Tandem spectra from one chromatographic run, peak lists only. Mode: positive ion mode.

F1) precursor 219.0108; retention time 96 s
TRACE (<5%) at m/z 97.000 125.975.
MINOR (5-20%) at m/z 134.957 152.964 163.995 207.975 219.009.
MAJOR (20-50%) at m/z 140.999 143.984.
DOMINANT (>50%) at m/z 159.007.

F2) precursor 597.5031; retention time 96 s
MINOR (5-20%) at m/z 172.999 247.929 451.489 498.489 519.492 537.522 565.961 566.956.
MAJOR (20-50%) at m/z 528.997.
DOMINANT (>50%) at m/z 528.500.

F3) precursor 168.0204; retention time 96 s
MINOR (5-20%) at m/z 102.992 138.991.
MAJOR (20-50%) at m/z 92.992 101.001 120.982.
DOMINANT (>50%) at m/z 100.004 101.997 108.018 109.007 138.021.

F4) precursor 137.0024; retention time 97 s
MINOR (5-20%) at m/z 76.988 97.005 108.014 116.008.
MAJOR (20-50%) at m/z 77.987 86.002 86.992 104.015.
DOMINANT (>50%) at m/z 95.008 95.999.

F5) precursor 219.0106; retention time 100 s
MINOR (5-20%) at m/z 97.007 99.004 142.975 159.114 201.000 219.009.
MAJOR (20-50%) at m/z 140.995 158.954.
DOMINANT (>50%) at m/z 143.983 159.008.

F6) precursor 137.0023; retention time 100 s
MINOR (5-20%) at m/z 78.012 87.999 97.004 99.008.
MAJOR (20-50%) at m/z 77.988 86.001.
DOMINANT (>50%) at m/z 86.993 95.009 95.999 104.014.

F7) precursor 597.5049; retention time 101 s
MINOR (5-20%) at m/z 136.979 154.987 321.920 404.492 442.490 537.497.
MAJOR (20-50%) at m/z 507.493 519.499 528.994.
DOMINANT (>50%) at m/z 528.496.

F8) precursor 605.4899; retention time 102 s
MINOR (5-20%) at m/z 137.921 168.965 321.925 545.995 565.964.
MAJOR (20-50%) at m/z 155.935 188.969.
DOMINANT (>50%) at m/z 152.948 170.959 545.489.

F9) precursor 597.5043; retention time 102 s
MINOR (5-20%) at m/z 136.977 170.958 451.489 498.493 528.995 538.002.
MAJOR (20-50%) at m/z 519.492 537.506 565.969.
DOMINANT (>50%) at m/z 528.498.

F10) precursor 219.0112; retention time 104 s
TRACE (<5%) at m/z 78.994 99.003 160.012 200.999.
MINOR (5-20%) at m/z 95.009 140.997 158.956 219.010.
DOMINANT (>50%) at m/z 143.984 159.008.

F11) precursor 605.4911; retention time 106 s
MINOR (5-20%) at m/z 137.924 185.952 247.933.
MAJOR (20-50%) at m/z 152.947 155.933 188.971 545.993 575.488.
DOMINANT (>50%) at m/z 170.959 545.491.

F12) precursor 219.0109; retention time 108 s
TRACE (<5%) at m/z 129.005 202.010.
MINOR (5-20%) at m/z 78.992 140.999 143.919 156.991 158.952.
MAJOR (20-50%) at m/z 143.983 219.007.
DOMINANT (>50%) at m/z 159.008.

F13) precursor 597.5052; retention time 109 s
MINOR (5-20%) at m/z 154.984 172.996 395.986 442.488 507.504 519.487 520.507 565.962.
MAJOR (20-50%) at m/z 331.074.
DOMINANT (>50%) at m/z 528.496.

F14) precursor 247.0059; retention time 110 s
MINOR (5-20%) at m/z 125.004 168.917.
MAJOR (20-50%) at m/z 140.996 143.012 143.983 153.895 168.992 186.929.
DOMINANT (>50%) at m/z 159.008 187.002.

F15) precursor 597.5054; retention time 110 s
MINOR (5-20%) at m/z 433.942 442.489 498.495 499.520 519.710 537.511.
MAJOR (20-50%) at m/z 170.959 528.999.
DOMINANT (>50%) at m/z 519.492 528.495.

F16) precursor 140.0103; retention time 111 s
MINOR (5-20%) at m/z 76.964 80.992 88.992 104.957 107.963 115.019 124.964.
DOMINANT (>50%) at m/z 78.996 97.007 99.003.

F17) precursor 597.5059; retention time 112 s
MINOR (5-20%) at m/z 172.997 442.490 454.948 507.493 529.500 537.515 565.962.
MAJOR (20-50%) at m/z 519.492 528.999.
DOMINANT (>50%) at m/z 528.499.

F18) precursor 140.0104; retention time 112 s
MINOR (5-20%) at m/z 90.998 101.998.
MAJOR (20-50%) at m/z 78.996 80.992 88.991 117.015 124.968 125.001.
DOMINANT (>50%) at m/z 97.008 99.004.

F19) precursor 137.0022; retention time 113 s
TRACE (<5%) at m/z 102.955.
MINOR (5-20%) at m/z 77.989 96.999 125.009.
MAJOR (20-50%) at m/z 86.002 104.013 116.007.
DOMINANT (>50%) at m/z 86.992 95.010 95.998.

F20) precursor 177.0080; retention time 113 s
MINOR (5-20%) at m/z 86.992 97.001 116.006 117.005 118.000 125.011.
MAJOR (20-50%) at m/z 86.003 96.005 104.014.
DOMINANT (>50%) at m/z 95.009.

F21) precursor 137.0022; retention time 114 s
MINOR (5-20%) at m/z 97.004 102.952 116.008 125.009.
MAJOR (20-50%) at m/z 77.987 86.004 104.015.
DOMINANT (>50%) at m/z 86.992 95.009 95.999.

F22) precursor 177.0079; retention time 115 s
MINOR (5-20%) at m/z 86.003 86.997 87.996 97.005 105.012 116.006 117.004.
MAJOR (20-50%) at m/z 96.006 104.014.
DOMINANT (>50%) at m/z 95.009.

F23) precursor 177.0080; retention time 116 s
MINOR (5-20%) at m/z 76.996 86.003 86.995 105.013 116.005 118.000 125.012.
MAJOR (20-50%) at m/z 96.006 104.015.
DOMINANT (>50%) at m/z 95.009.

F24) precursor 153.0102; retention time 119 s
MINOR (5-20%) at m/z 78.995 104.996 110.020 141.018.
MAJOR (20-50%) at m/z 101.013 109.011 118.019 123.007 140.980.
DOMINANT (>50%) at m/z 97.008.

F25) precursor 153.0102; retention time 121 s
MINOR (5-20%) at m/z 101.011 118.019 125.007.
MAJOR (20-50%) at m/z 78.996 90.981 104.994 123.009 141.018.
DOMINANT (>50%) at m/z 97.007 140.979.

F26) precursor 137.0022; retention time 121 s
MINOR (5-20%) at m/z 76.998 87.995 104.015 116.006.
MAJOR (20-50%) at m/z 77.987 86.003 97.004.
DOMINANT (>50%) at m/z 86.991 95.009 95.998.

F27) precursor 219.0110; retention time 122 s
MINOR (5-20%) at m/z 78.996 99.003 125.976 133.076 140.998 158.951 219.008.
MAJOR (20-50%) at m/z 143.987 161.070.
DOMINANT (>50%) at m/z 159.008.

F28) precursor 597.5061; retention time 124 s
MINOR (5-20%) at m/z 453.946 498.492 519.985 528.999 537.507 538.011 545.486 565.974.
MAJOR (20-50%) at m/z 519.492.
DOMINANT (>50%) at m/z 528.494.

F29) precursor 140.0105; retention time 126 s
MINOR (5-20%) at m/z 109.941 110.008 117.013 119.015 122.971.
MAJOR (20-50%) at m/z 78.996 80.992 124.967.
DOMINANT (>50%) at m/z 97.008 99.004.

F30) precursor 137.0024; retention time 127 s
MINOR (5-20%) at m/z 79.023 107.992 108.010.
MAJOR (20-50%) at m/z 77.988 116.006.
DOMINANT (>50%) at m/z 86.004 86.993 95.009 95.999 104.015.

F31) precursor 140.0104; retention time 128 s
MINOR (5-20%) at m/z 78.959 78.982 79.021 80.988 117.014 119.014.
MAJOR (20-50%) at m/z 78.995 124.968.
DOMINANT (>50%) at m/z 97.009 99.004.

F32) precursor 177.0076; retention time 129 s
MINOR (5-20%) at m/z 86.995 97.003 105.014 117.003 126.011.
MAJOR (20-50%) at m/z 86.003 96.006 104.014 116.007.
DOMINANT (>50%) at m/z 95.009.

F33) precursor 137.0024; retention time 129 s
TRACE (<5%) at m/z 102.953.
MINOR (5-20%) at m/z 77.987 87.998 96.997 116.007.
MAJOR (20-50%) at m/z 86.002 104.015.
DOMINANT (>50%) at m/z 86.992 95.009 95.999.

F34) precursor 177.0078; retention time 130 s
MINOR (5-20%) at m/z 86.994 105.012 117.004 125.011 147.009.
MAJOR (20-50%) at m/z 86.002 96.006 104.015 116.005.
DOMINANT (>50%) at m/z 95.009.

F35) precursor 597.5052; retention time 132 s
MINOR (5-20%) at m/z 395.484 451.493 507.497 537.501 545.962.
MAJOR (20-50%) at m/z 498.495 519.491 529.000 565.962.
DOMINANT (>50%) at m/z 528.500.

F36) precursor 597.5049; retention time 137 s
MINOR (5-20%) at m/z 172.998 451.484 507.494 519.490 519.993 528.991 537.500 545.977 565.961.
DOMINANT (>50%) at m/z 528.496.

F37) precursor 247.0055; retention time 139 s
MINOR (5-20%) at m/z 140.997 153.895.
MAJOR (20-50%) at m/z 143.012 143.985 168.918 168.992 171.904.
DOMINANT (>50%) at m/z 159.008 186.930 187.002.

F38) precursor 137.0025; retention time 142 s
MINOR (5-20%) at m/z 76.999 79.020 96.999.
MAJOR (20-50%) at m/z 77.988 86.004 116.005.
DOMINANT (>50%) at m/z 86.992 95.009 95.999 104.015.

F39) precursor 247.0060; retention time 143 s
MINOR (5-20%) at m/z 125.002.
MAJOR (20-50%) at m/z 140.997 143.984 168.919 168.992 171.906.
DOMINANT (>50%) at m/z 143.012 159.007 186.928 187.002.

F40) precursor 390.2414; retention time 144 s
TRACE (<5%) at m/z 76.928 83.051 130.064.
MINOR (5-20%) at m/z 121.084 172.951 233.165.
MAJOR (20-50%) at m/z 84.080 86.095 130.087.
DOMINANT (>50%) at m/z 120.081.

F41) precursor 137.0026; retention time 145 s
MINOR (5-20%) at m/z 78.994 87.929 97.005 116.006.
MAJOR (20-50%) at m/z 77.987 86.003.
DOMINANT (>50%) at m/z 86.991 95.009 95.998 104.013.

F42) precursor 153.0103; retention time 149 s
MINOR (5-20%) at m/z 109.012 122.975 138.999 141.016 141.990.
MAJOR (20-50%) at m/z 78.997 101.015 110.019 123.009.
DOMINANT (>50%) at m/z 97.007.

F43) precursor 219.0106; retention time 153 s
TRACE (<5%) at m/z 157.014.
MINOR (5-20%) at m/z 125.971 140.994 143.931 145.980 158.954 200.999 219.011.
MAJOR (20-50%) at m/z 143.982.
DOMINANT (>50%) at m/z 159.007.

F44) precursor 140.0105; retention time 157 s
MINOR (5-20%) at m/z 117.013 118.996 125.003 125.977 131.993.
MAJOR (20-50%) at m/z 78.997 80.992 124.965.
DOMINANT (>50%) at m/z 97.007 99.002.

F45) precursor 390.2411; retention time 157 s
TRACE (<5%) at m/z 103.056 243.170.
MINOR (5-20%) at m/z 86.096 121.085 131.090 261.158.
MAJOR (20-50%) at m/z 84.080 233.167.
DOMINANT (>50%) at m/z 120.082 130.087.

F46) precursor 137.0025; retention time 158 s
MINOR (5-20%) at m/z 76.997 87.929 116.005 125.012.
MAJOR (20-50%) at m/z 77.987 86.003.
DOMINANT (>50%) at m/z 86.992 95.009 95.999 104.015.

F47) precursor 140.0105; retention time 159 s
MINOR (5-20%) at m/z 77.951 80.993 90.986 101.994 110.008 120.979 137.898.
MAJOR (20-50%) at m/z 78.998.
DOMINANT (>50%) at m/z 97.008 99.003.

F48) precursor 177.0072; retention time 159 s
MINOR (5-20%) at m/z 86.995 97.004 105.013 116.006 117.003 125.011.
MAJOR (20-50%) at m/z 86.002 96.006 104.015.
DOMINANT (>50%) at m/z 95.009.

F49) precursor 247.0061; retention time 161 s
MAJOR (20-50%) at m/z 90.904 140.997 143.985 153.893 168.992 171.906.
DOMINANT (>50%) at m/z 143.012 159.008 186.930 187.001.

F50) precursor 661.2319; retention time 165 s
TRACE (<5%) at m/z 84.063 185.073 190.175.
MINOR (5-20%) at m/z 105.032 250.071 332.125 417.239.
MAJOR (20-50%) at m/z 83.060 249.066.
DOMINANT (>50%) at m/z 331.120.

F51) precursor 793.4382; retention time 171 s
TRACE (<5%) at m/z 190.171 398.243 400.236 401.240.
MINOR (5-20%) at m/z 191.047 192.030 209.056 399.228.
MAJOR (20-50%) at m/z 418.242.
DOMINANT (>50%) at m/z 417.239.

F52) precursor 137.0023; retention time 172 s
MINOR (5-20%) at m/z 77.986 87.924 97.002 125.012.
MAJOR (20-50%) at m/z 86.003 116.007.
DOMINANT (>50%) at m/z 86.991 95.010 95.998 104.015.

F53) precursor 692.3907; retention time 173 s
TRACE (<5%) at m/z 190.172 192.051 381.218.
MINOR (5-20%) at m/z 277.144 294.172 398.246 401.243.
MAJOR (20-50%) at m/z 191.046 400.233.
DOMINANT (>50%) at m/z 399.229.

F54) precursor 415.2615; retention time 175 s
TRACE (<5%) at m/z 177.066 178.072 190.050 383.232 397.253.
MINOR (5-20%) at m/z 176.057 208.083.
MAJOR (20-50%) at m/z 175.051.
DOMINANT (>50%) at m/z 207.077 415.260.

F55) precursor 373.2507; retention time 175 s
TRACE (<5%) at m/z 177.065.
MINOR (5-20%) at m/z 105.034 138.080 164.107 165.067 166.074 240.060 355.241 356.241.
DOMINANT (>50%) at m/z 373.248.

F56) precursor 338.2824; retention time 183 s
MINOR (5-20%) at m/z 100.078 116.070 125.108 142.083 154.136 166.135 215.988 227.145.
MAJOR (20-50%) at m/z 226.157.
DOMINANT (>50%) at m/z 338.280.

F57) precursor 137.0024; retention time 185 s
MINOR (5-20%) at m/z 76.998 86.001 87.995 97.009.
MAJOR (20-50%) at m/z 77.987 116.008.
DOMINANT (>50%) at m/z 86.992 95.008 95.998 104.015.

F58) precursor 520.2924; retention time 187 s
MINOR (5-20%) at m/z 270.185 520.292.
MAJOR (20-50%) at m/z 98.060 185.134 213.129 298.181 348.216.
DOMINANT (>50%) at m/z 187.150 217.160 316.191.

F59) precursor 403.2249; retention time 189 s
MAJOR (20-50%) at m/z 178.013 187.150 189.166 195.040 380.235 385.213 398.242.
DOMINANT (>50%) at m/z 190.061 202.062 367.204.

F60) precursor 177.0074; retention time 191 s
MINOR (5-20%) at m/z 86.995 87.997 108.998 125.012.
MAJOR (20-50%) at m/z 86.003 96.006 116.006 117.005.
DOMINANT (>50%) at m/z 95.009 104.015.

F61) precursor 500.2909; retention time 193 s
MINOR (5-20%) at m/z 84.079 192.030 283.103 378.190 482.287 492.291.
MAJOR (20-50%) at m/z 218.047 491.285 491.788.
DOMINANT (>50%) at m/z 500.290.

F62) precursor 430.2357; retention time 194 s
MAJOR (20-50%) at m/z 133.102 162.029 207.032 207.177 231.176 386.245.
DOMINANT (>50%) at m/z 119.086 135.118 136.052 189.166.

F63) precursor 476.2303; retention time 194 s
MINOR (5-20%) at m/z 289.201.
MAJOR (20-50%) at m/z 79.019 206.168 217.162 256.172 302.170 334.203 430.219 476.226.
DOMINANT (>50%) at m/z 288.195.

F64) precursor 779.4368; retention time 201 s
TRACE (<5%) at m/z 192.072.
MINOR (5-20%) at m/z 189.164 191.045 191.069 381.227 399.248.
MAJOR (20-50%) at m/z 190.062 380.234.
DOMINANT (>50%) at m/z 398.245 779.443.

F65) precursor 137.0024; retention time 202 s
MINOR (5-20%) at m/z 76.994 87.998 116.011 125.012.
MAJOR (20-50%) at m/z 77.986 86.003 104.015.
DOMINANT (>50%) at m/z 86.993 95.011 96.000.

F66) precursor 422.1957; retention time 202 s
TRACE (<5%) at m/z 79.019 119.087 215.015 229.109 299.155 302.134 365.154 404.191.
MINOR (5-20%) at m/z 214.011.
DOMINANT (>50%) at m/z 422.195.

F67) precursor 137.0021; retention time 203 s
MINOR (5-20%) at m/z 78.994 105.006 116.007.
MAJOR (20-50%) at m/z 77.988 86.003 87.996 104.014.
DOMINANT (>50%) at m/z 86.992 95.009 95.999.

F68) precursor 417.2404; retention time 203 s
MAJOR (20-50%) at m/z 105.070 189.164 191.178 202.053.
DOMINANT (>50%) at m/z 174.022 175.148 190.174 192.032 364.192 382.200.

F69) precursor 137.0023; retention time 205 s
MINOR (5-20%) at m/z 76.996 86.001 96.998 116.010 125.010.
MAJOR (20-50%) at m/z 77.986 104.012.
DOMINANT (>50%) at m/z 86.992 95.010 95.999.

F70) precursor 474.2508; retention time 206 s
MAJOR (20-50%) at m/z 98.060 172.125 213.130 298.183 330.209 348.219 474.250.
DOMINANT (>50%) at m/z 187.150 217.160 316.191.

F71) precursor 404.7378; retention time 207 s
MAJOR (20-50%) at m/z 189.165 190.170 203.068 380.238 398.247 399.226.
DOMINANT (>50%) at m/z 175.148 190.062 191.047 202.062.

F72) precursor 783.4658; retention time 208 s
TRACE (<5%) at m/z 373.244 400.242 539.230.
MINOR (5-20%) at m/z 189.166 190.061 380.232 386.231.
MAJOR (20-50%) at m/z 399.247.
DOMINANT (>50%) at m/z 398.244 783.469.

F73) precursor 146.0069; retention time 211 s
MAJOR (20-50%) at m/z 88.912 95.997 97.003 116.006 121.060.
DOMINANT (>50%) at m/z 86.004 86.992 87.929 95.010 104.017.

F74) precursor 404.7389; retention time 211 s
MAJOR (20-50%) at m/z 147.117 203.074 381.230.
DOMINANT (>50%) at m/z 175.150 190.060 190.171 191.046 202.062 392.241 398.243.

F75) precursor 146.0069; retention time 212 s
MINOR (5-20%) at m/z 77.987 99.003 108.958 116.009 116.908.
MAJOR (20-50%) at m/z 86.003 86.992 95.997 104.016.
DOMINANT (>50%) at m/z 95.008.

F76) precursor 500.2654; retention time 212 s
MAJOR (20-50%) at m/z 98.060 172.125 270.188 330.207 348.218 500.265.
DOMINANT (>50%) at m/z 187.151 213.127 217.161 316.191.

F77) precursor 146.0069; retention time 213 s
MINOR (5-20%) at m/z 76.995 77.986 90.948 124.992 134.921.
MAJOR (20-50%) at m/z 86.004 86.992 95.998 104.015.
DOMINANT (>50%) at m/z 95.009.

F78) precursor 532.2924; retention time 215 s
MAJOR (20-50%) at m/z 143.086 185.133 187.150 298.177 331.214 362.229 500.261.
DOMINANT (>50%) at m/z 217.160 330.207 532.297.

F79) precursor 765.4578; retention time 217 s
TRACE (<5%) at m/z 119.086 177.068 189.166 190.172.
MINOR (5-20%) at m/z 191.067 380.232 399.247.
MAJOR (20-50%) at m/z 190.062 398.245.
DOMINANT (>50%) at m/z 765.462.

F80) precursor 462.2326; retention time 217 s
MINOR (5-20%) at m/z 163.154.
MAJOR (20-50%) at m/z 107.086 135.117 175.147 191.181 204.068.
DOMINANT (>50%) at m/z 79.019 176.035 190.174 366.207.

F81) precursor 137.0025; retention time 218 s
MINOR (5-20%) at m/z 76.996 86.002 87.991 97.003 116.005.
MAJOR (20-50%) at m/z 77.988.
DOMINANT (>50%) at m/z 86.992 95.009 95.999 104.016.

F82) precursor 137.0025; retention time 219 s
MINOR (5-20%) at m/z 76.998 77.988 87.929 105.013 116.006.
MAJOR (20-50%) at m/z 86.002 104.015.
DOMINANT (>50%) at m/z 86.992 95.010 95.998.

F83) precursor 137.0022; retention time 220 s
MINOR (5-20%) at m/z 87.991 97.001 108.014 116.007 116.998.
MAJOR (20-50%) at m/z 86.002 104.015.
DOMINANT (>50%) at m/z 86.993 95.009 96.000.

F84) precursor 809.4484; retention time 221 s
TRACE (<5%) at m/z 190.171 207.176 394.200 413.216.
MINOR (5-20%) at m/z 189.165 202.062 398.246 410.241 412.213.
DOMINANT (>50%) at m/z 809.452.

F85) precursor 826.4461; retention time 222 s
MINOR (5-20%) at m/z 189.163 409.076 581.243 599.254 600.260 789.437 809.451.
DOMINANT (>50%) at m/z 807.433 808.441 826.453.

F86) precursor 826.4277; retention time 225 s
MINOR (5-20%) at m/z 190.169 392.060 427.225 790.407 791.405.
MAJOR (20-50%) at m/z 189.166 384.216 809.423.
DOMINANT (>50%) at m/z 808.419 826.432.

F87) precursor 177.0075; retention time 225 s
MINOR (5-20%) at m/z 86.993 97.004 117.005 126.008 147.003.
MAJOR (20-50%) at m/z 96.008 116.006.
DOMINANT (>50%) at m/z 86.002 95.009 104.015.

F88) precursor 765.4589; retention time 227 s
TRACE (<5%) at m/z 162.057 189.166 192.077 385.253.
MINOR (5-20%) at m/z 191.067 380.236 399.248.
MAJOR (20-50%) at m/z 190.062.
DOMINANT (>50%) at m/z 398.244 765.463.

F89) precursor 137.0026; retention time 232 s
MINOR (5-20%) at m/z 87.995 97.004 118.947.
MAJOR (20-50%) at m/z 76.998 77.987 86.002 86.994.
DOMINANT (>50%) at m/z 95.009 95.998 104.015.

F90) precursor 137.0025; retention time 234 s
MINOR (5-20%) at m/z 71.008 74.983 106.999 116.007.
MAJOR (20-50%) at m/z 86.003 96.000.
DOMINANT (>50%) at m/z 77.987 86.992 95.010 104.014.

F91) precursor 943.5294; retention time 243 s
MINOR (5-20%) at m/z 121.065 217.159 256.170 289.199 335.205 473.274.
MAJOR (20-50%) at m/z 302.175.
DOMINANT (>50%) at m/z 288.196 334.202 472.271.

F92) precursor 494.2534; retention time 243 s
TRACE (<5%) at m/z 79.020 93.072 158.108 201.130 247.132 324.161 357.190 385.208.
MINOR (5-20%) at m/z 356.183.
DOMINANT (>50%) at m/z 494.253.

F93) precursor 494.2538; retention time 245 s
TRACE (<5%) at m/z 186.099 187.077 229.122 280.167 281.176 324.154 356.134 357.187.
MINOR (5-20%) at m/z 356.182.
DOMINANT (>50%) at m/z 494.253.

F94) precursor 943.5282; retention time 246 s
MINOR (5-20%) at m/z 121.066 217.159 256.170 289.200 335.205 473.275.
MAJOR (20-50%) at m/z 302.174 334.201.
DOMINANT (>50%) at m/z 288.196 472.271.

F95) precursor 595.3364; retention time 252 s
MAJOR (20-50%) at m/z 175.149 190.171 363.070 466.226 466.728 475.226 475.732 570.823.
DOMINANT (>50%) at m/z 189.165 570.319.

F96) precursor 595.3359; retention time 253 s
MAJOR (20-50%) at m/z 147.118 207.174 570.821 579.313.
DOMINANT (>50%) at m/z 119.085 175.147 189.162 190.172 561.315 570.322.

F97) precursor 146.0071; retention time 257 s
MINOR (5-20%) at m/z 70.952 86.946 86.992 88.908 134.922 136.959.
DOMINANT (>50%) at m/z 95.009 96.000 104.013.

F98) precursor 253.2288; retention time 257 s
MINOR (5-20%) at m/z 91.963 132.917 134.958 156.929 170.920 179.001 188.927 192.919.
MAJOR (20-50%) at m/z 71.060.
DOMINANT (>50%) at m/z 253.230.

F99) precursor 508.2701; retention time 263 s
TRACE (<5%) at m/z 79.054 118.967 173.034 195.031 235.100 256.167 375.022.
MINOR (5-20%) at m/z 371.205.
MAJOR (20-50%) at m/z 370.201.
DOMINANT (>50%) at m/z 508.266.

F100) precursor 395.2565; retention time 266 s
MINOR (5-20%) at m/z 119.084 141.087 147.042 180.101 191.062 208.065 335.193.
MAJOR (20-50%) at m/z 317.178.
DOMINANT (>50%) at m/z 190.061 395.256.

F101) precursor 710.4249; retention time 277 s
MINOR (5-20%) at m/z 182.153 200.165 211.153 328.210 370.695 555.366.
MAJOR (20-50%) at m/z 100.112 228.159 369.696.
DOMINANT (>50%) at m/z 210.150.

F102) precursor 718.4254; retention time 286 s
MINOR (5-20%) at m/z 100.112 210.150 232.130 264.121 350.196 644.431 690.431 691.444.
MAJOR (20-50%) at m/z 491.275.
DOMINANT (>50%) at m/z 718.428.

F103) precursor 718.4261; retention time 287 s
MINOR (5-20%) at m/z 182.153 210.149 250.144 264.123 336.187 350.188 491.277 519.264 545.323.
DOMINANT (>50%) at m/z 718.428.

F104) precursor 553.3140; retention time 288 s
MINOR (5-20%) at m/z 225.046 252.054 308.114 364.178 476.304.
MAJOR (20-50%) at m/z 419.236 475.298.
DOMINANT (>50%) at m/z 251.048 307.111 363.172.

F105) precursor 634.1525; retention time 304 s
TRACE (<5%) at m/z 227.031 235.171 287.023 381.286 425.326 480.829 506.805 516.526 531.434.
DOMINANT (>50%) at m/z 634.155.

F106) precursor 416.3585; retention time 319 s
MINOR (5-20%) at m/z 107.086 167.147 191.047 240.232 271.066 333.900.
MAJOR (20-50%) at m/z 119.087 321.319.
DOMINANT (>50%) at m/z 79.021 338.345.

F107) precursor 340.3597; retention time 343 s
TRACE (<5%) at m/z 88.080 123.077 139.006 153.960 158.156 214.021 298.301 304.294 312.054.
DOMINANT (>50%) at m/z 340.357.

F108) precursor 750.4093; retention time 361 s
TRACE (<5%) at m/z 147.118 269.098 331.144 712.385.
MINOR (5-20%) at m/z 693.349 694.361 695.354.
MAJOR (20-50%) at m/z 710.389 711.384.
DOMINANT (>50%) at m/z 709.384.

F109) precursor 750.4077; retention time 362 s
TRACE (<5%) at m/z 147.119 331.147 653.325 695.349 712.388.
MINOR (5-20%) at m/z 693.351 694.354.
MAJOR (20-50%) at m/z 710.386 711.383.
DOMINANT (>50%) at m/z 709.383.

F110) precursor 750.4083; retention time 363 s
TRACE (<5%) at m/z 269.095 331.142 387.209 487.180.
MINOR (5-20%) at m/z 693.356 694.352 695.352.
MAJOR (20-50%) at m/z 710.386 711.381.
DOMINANT (>50%) at m/z 709.384.

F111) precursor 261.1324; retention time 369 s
MINOR (5-20%) at m/z 79.052 92.949 133.977 152.984 170.997 194.009 203.140 228.896 246.908.
DOMINANT (>50%) at m/z 261.131.

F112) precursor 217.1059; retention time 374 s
MINOR (5-20%) at m/z 91.055 116.973 133.913 135.111 158.950 170.896 179.897.
DOMINANT (>50%) at m/z 217.106.

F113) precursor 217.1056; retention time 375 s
MINOR (5-20%) at m/z 80.941 90.980 109.949 115.054 147.056 189.005.
DOMINANT (>50%) at m/z 217.105.

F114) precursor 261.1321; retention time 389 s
TRACE (<5%) at m/z 86.085 148.092.
MINOR (5-20%) at m/z 91.044 162.982 170.993 174.120 190.989 194.021 228.895.
DOMINANT (>50%) at m/z 261.131.

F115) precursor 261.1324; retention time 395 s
MINOR (5-20%) at m/z 107.047 107.968 127.049 154.948 154.974 189.076 190.986 194.013 238.001.
DOMINANT (>50%) at m/z 261.131.

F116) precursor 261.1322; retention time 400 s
TRACE (<5%) at m/z 92.948 102.943 110.959 123.049 228.864 251.901.
MINOR (5-20%) at m/z 155.977 170.997 192.874.
DOMINANT (>50%) at m/z 261.130.

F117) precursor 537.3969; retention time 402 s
TRACE (<5%) at m/z 90.976 191.026 281.298 300.310 307.192 310.305 345.174.
MINOR (5-20%) at m/z 299.304.
MAJOR (20-50%) at m/z 282.282.
DOMINANT (>50%) at m/z 537.397.

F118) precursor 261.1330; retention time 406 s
TRACE (<5%) at m/z 79.020 104.060 107.971 149.123 200.956 228.899.
MINOR (5-20%) at m/z 152.985 153.960 171.001.
DOMINANT (>50%) at m/z 261.130.

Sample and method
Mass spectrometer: Maxis II HD Bruker q-TOF
Run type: standard
Data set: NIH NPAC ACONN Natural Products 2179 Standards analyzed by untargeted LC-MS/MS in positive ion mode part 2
